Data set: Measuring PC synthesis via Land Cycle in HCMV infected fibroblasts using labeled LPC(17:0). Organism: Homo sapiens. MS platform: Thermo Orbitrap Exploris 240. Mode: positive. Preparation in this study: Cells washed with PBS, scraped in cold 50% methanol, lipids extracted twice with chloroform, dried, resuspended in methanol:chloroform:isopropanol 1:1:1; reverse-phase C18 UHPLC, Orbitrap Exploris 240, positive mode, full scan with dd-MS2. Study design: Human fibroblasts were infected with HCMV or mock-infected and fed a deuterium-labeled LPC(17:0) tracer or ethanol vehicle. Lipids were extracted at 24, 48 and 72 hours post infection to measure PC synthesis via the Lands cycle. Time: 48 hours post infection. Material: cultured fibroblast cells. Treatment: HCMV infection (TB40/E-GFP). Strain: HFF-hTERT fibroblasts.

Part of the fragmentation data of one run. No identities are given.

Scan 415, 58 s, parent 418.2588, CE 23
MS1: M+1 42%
strong (>30%): 63.032 162.813 171.835 185.161 228.967 391.251 404.816

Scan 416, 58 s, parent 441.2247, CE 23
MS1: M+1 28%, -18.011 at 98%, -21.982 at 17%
strong (>30%): 441.224
medium (5-30%): 202.089 228.966
weak (<5%): 206.207 314.037

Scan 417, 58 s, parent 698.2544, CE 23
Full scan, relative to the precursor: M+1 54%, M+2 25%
strong (>30%): 88.978 239.096 444.286 465.113 479.039 489.974 494.448 510.719 619.033

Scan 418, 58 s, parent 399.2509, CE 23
strong (>30%): 143.078 143.086 173.809 339.927 345.757

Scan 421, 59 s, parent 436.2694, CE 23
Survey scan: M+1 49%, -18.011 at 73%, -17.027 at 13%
strong (>30%): 76.942 99.859 162.960 289.055

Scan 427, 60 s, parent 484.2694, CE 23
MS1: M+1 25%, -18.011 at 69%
strong (>30%): 82.947 92.921 115.055 144.132 202.089 274.089 484.275
medium (5-30%): 66.062 216.834 287.828

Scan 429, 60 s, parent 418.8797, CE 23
strong (>30%): 64.446 71.578 88.978 90.510 97.657 111.492 119.313 128.362 206.942 228.972

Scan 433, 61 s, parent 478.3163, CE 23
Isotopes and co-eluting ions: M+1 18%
strong (>30%): 55.718 68.193 75.198 87.126 103.302 154.286 185.593 213.673 228.966 252.079 472.254

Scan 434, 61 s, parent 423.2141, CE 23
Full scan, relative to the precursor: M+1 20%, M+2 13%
strong (>30%): 423.214
medium (5-30%): 55.532 83.281 285.321
weak (<5%): 67.433 96.942 199.389

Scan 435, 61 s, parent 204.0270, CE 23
strong (>30%): 204.027
medium (5-30%): 88.978 120.962

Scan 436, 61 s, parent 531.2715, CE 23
strong (>30%): 202.077 531.271
medium (5-30%): 62.009 64.077 97.964 125.900 228.966 354.136

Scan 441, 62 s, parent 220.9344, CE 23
strong (>30%): 90.977 165.055 202.078
medium (5-30%): 156.203

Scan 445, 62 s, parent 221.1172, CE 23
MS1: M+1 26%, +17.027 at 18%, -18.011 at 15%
strong (>30%): 221.117
medium (5-30%): 90.977 202.078
weak (<5%): 109.954 203.085

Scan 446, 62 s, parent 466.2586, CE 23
strong (>30%): 202.078
medium (5-30%): 54.304 127.212 133.632 223.828

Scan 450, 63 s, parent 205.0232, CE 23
strong (>30%): 202.078 205.023
medium (5-30%): 47.992 70.927 156.177 188.023

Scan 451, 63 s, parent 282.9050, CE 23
strong (>30%): 202.078 228.964
medium (5-30%): 56.076 75.096 90.981 182.156

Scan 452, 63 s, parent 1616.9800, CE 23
strong (>30%): 202.077 228.966
medium (5-30%): 203.083 207.005 667.159 846.206

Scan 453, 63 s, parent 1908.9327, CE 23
strong (>30%): 202.078 228.972
medium (5-30%): 187.061 203.083 274.060 353.481 355.275 387.688 540.768 554.734 562.166 593.955 824.864 1259.008 1322.450 1382.895 1472.569

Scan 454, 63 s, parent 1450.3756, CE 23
strong (>30%): 202.078
medium (5-30%): 223.068 223.186 228.961 332.806 397.929 427.258 533.235 712.953 794.119 1129.070 1176.431 1266.374

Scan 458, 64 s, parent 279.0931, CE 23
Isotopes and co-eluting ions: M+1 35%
strong (>30%): 279.093
medium (5-30%): 120.133 171.191 228.972

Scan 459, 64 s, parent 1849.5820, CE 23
strong (>30%): 182.438 206.741 221.415 228.963 276.297 335.422 391.456 536.786 552.304 636.633 663.365 980.112 1029.936 1266.459 1582.094

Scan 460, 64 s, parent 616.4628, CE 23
strong (>30%): 79.906 90.871 99.932 120.012 173.925 178.945 195.912 218.154 325.750

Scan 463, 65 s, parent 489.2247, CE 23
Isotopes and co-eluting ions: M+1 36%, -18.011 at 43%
strong (>30%): 489.225
medium (5-30%): 58.941 339.917 418.996
weak (<5%): 124.963

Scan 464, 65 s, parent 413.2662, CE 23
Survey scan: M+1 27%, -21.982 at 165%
strong (>30%): 413.266
medium (5-30%): 56.891 66.889 97.996 108.858 249.940 357.988

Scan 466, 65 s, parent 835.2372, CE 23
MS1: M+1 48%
strong (>30%): 165.197 356.072 357.068 464.167 489.995 501.810 540.143 581.908 629.371

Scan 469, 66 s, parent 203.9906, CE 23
strong (>30%): 203.991
medium (5-30%): 47.912 80.038 83.009 157.093 173.139 181.918 195.955

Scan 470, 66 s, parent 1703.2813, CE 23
strong (>30%): 173.544 174.330 175.378 191.456 214.426 228.971 383.814 402.950 437.048 624.139 649.634 694.125 765.498 994.636 1460.768 1464.960

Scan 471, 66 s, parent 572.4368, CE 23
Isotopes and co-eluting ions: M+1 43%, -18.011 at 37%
strong (>30%): 84.108 88.978 89.060 104.073 104.993 147.087 202.090 228.961 319.052 409.307

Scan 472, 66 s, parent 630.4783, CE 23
strong (>30%): 74.829 89.060 102.436 138.586 228.963 293.395 392.270

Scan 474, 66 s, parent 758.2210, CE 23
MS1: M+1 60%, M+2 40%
strong (>30%): 281.051 299.062 355.070 359.028 415.036 429.088 503.108
medium (5-30%): 91.015 149.046 167.056 221.085 239.095 254.757 341.019 446.680 512.301 522.496 552.801

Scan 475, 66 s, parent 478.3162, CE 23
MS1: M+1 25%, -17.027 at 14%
strong (>30%): 81.012 135.829 228.968 364.730 467.715 470.477

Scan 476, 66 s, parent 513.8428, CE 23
strong (>30%): 94.006 207.252 212.833 225.213 295.687 363.808 374.413

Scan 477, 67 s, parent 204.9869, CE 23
strong (>30%): 204.987
medium (5-30%): 60.020 88.978 109.091 139.880

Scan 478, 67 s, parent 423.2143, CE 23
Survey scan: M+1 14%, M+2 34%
strong (>30%): 67.236 68.702 111.403 137.732 206.511 255.877 264.395 299.632 340.196 420.480

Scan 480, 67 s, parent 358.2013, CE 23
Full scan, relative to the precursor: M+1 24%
strong (>30%): 53.043 166.867 245.295 266.775 306.228 358.198

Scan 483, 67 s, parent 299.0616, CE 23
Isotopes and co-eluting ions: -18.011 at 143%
strong (>30%): 116.103 129.052 161.152 225.127 228.964 249.075 253.076 299.062

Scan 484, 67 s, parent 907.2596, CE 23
strong (>30%): 107.967 168.036 348.955 544.904 711.313

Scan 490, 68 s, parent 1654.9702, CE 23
strong (>30%): 153.341 206.912 233.325 501.478 583.784 706.967 756.126 756.587 998.797 1414.543 1608.731

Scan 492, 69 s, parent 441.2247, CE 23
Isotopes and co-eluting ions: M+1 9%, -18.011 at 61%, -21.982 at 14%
strong (>30%): 441.225
medium (5-30%): 228.969
weak (<5%): 89.922 91.077 261.063 275.716 278.306 300.822

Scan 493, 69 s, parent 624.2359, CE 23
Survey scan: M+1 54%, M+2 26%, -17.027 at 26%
strong (>30%): 67.974 122.090 145.967 202.066 203.925 346.704 449.828

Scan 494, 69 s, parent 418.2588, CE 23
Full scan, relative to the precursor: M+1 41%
strong (>30%): 64.900 198.842 231.012 239.941 395.068

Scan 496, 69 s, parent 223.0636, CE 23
strong (>30%): 223.063
medium (5-30%): 51.961 52.922 53.028 148.157 164.921 168.834

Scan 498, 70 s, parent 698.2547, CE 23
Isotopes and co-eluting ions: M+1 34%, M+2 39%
strong (>30%): 203.085
medium (5-30%): 128.886 221.084 295.104 603.812 684.922

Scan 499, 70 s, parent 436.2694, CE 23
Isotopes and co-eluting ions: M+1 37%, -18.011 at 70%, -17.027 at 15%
strong (>30%): 168.870 195.975 304.688 307.867 394.469 418.974

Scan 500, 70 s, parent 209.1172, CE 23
strong (>30%): 135.080 209.117

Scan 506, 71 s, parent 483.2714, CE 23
strong (>30%): 63.001 88.978 97.036 143.177 220.746 228.968 318.004 455.206

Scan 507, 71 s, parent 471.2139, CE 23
strong (>30%): 471.214
medium (5-30%): 72.071 202.090 228.964 447.988

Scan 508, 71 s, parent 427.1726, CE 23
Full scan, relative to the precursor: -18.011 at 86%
strong (>30%): 427.172
medium (5-30%): 191.906 226.960 293.085 365.651

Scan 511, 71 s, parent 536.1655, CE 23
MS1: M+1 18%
strong (>30%): 73.077 79.100 90.047 137.864 228.971 251.275 281.052 299.062 330.980

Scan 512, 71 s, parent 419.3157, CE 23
strong (>30%): 65.105 71.523 113.176 123.269 124.556 124.901 128.399 167.711 183.910 202.089

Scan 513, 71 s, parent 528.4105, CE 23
strong (>30%): 228.969
medium (5-30%): 104.065 190.853 251.883 291.845 313.005 481.837

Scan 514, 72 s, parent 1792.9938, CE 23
strong (>30%): 206.716 207.338 228.709 285.543 319.006 343.333 359.557 607.773 890.611 981.855 1292.370

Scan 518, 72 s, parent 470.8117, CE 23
strong (>30%): 62.968 80.085 88.093 142.070

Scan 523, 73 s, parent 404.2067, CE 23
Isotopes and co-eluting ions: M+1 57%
strong (>30%): 71.067 88.978 104.121 252.752 309.907 317.189

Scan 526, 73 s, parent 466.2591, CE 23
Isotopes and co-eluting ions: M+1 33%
strong (>30%): 65.056 72.068 78.002 79.959 83.030 88.979 105.914 170.941 399.419 445.504

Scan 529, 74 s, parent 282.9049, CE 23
strong (>30%): 117.099 181.800 275.731

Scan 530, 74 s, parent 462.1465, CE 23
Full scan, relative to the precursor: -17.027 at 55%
strong (>30%): 50.926 60.972 68.977 84.910 98.873 132.051 146.934 193.769 202.089 228.963

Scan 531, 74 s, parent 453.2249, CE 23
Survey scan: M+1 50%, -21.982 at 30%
strong (>30%): 228.958 228.973 453.225
medium (5-30%): 50.076 71.029 84.866 185.002 262.815 284.802 284.850

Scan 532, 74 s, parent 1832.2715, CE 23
strong (>30%): 284.925 318.737 406.996 476.919 854.422 1004.958 1428.748 1573.532

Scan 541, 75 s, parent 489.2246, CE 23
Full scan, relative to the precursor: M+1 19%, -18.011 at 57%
strong (>30%): 489.226
medium (5-30%): 202.090 226.258 248.100 351.177
weak (<5%): 101.889 102.896

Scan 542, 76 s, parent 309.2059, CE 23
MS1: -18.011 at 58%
strong (>30%): 53.708 55.282 55.682 56.514 56.765 61.992 62.018 70.337 72.683 75.417 132.808 136.454 137.730

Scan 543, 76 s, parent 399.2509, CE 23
strong (>30%): 50.939 58.947 130.973 193.066 295.976

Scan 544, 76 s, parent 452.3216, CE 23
strong (>30%): 63.930 141.910 170.967 212.911 356.067

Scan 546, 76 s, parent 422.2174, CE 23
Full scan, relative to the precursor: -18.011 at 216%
strong (>30%): 228.966
medium (5-30%): 171.908 210.913 215.883 272.236 385.790

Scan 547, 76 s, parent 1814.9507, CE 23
strong (>30%): 297.689 333.711 432.625 624.140 686.991 1473.114

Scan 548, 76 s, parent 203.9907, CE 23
strong (>30%): 203.991
medium (5-30%): 47.046 47.047 78.064 127.093 164.082

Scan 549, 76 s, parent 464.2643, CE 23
strong (>30%): 228.956 228.971
medium (5-30%): 59.051 226.018 232.038 258.263 311.327 380.076 391.962 426.497 460.710

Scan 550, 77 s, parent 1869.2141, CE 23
strong (>30%): 202.078
medium (5-30%): 272.559 301.410 315.516 491.001 617.834 1100.456 1141.430 1298.900 1704.754

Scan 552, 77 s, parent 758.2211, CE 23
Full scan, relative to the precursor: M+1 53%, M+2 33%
strong (>30%): 281.051 299.062 355.070 415.037 429.089 503.108
medium (5-30%): 80.948 149.046 202.078 221.085 225.044 239.096 295.104 299.082 341.019 359.028 653.932 758.216

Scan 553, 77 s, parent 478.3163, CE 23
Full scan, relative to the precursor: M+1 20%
strong (>30%): 95.905 126.159 243.155 415.995 416.833

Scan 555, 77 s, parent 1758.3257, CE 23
strong (>30%): 202.078 228.970 924.750
medium (5-30%): 176.004 203.082 242.426 260.616 266.435 340.298 682.912 693.683

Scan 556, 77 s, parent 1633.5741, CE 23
strong (>30%): 202.078
medium (5-30%): 218.597 286.137 325.940 326.591 853.859

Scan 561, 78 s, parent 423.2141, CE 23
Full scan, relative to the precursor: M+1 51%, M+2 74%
strong (>30%): 202.077 423.214
medium (5-30%): 89.060 168.174 246.144

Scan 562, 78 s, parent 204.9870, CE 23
strong (>30%): 202.078 204.987
medium (5-30%): 88.978 126.832
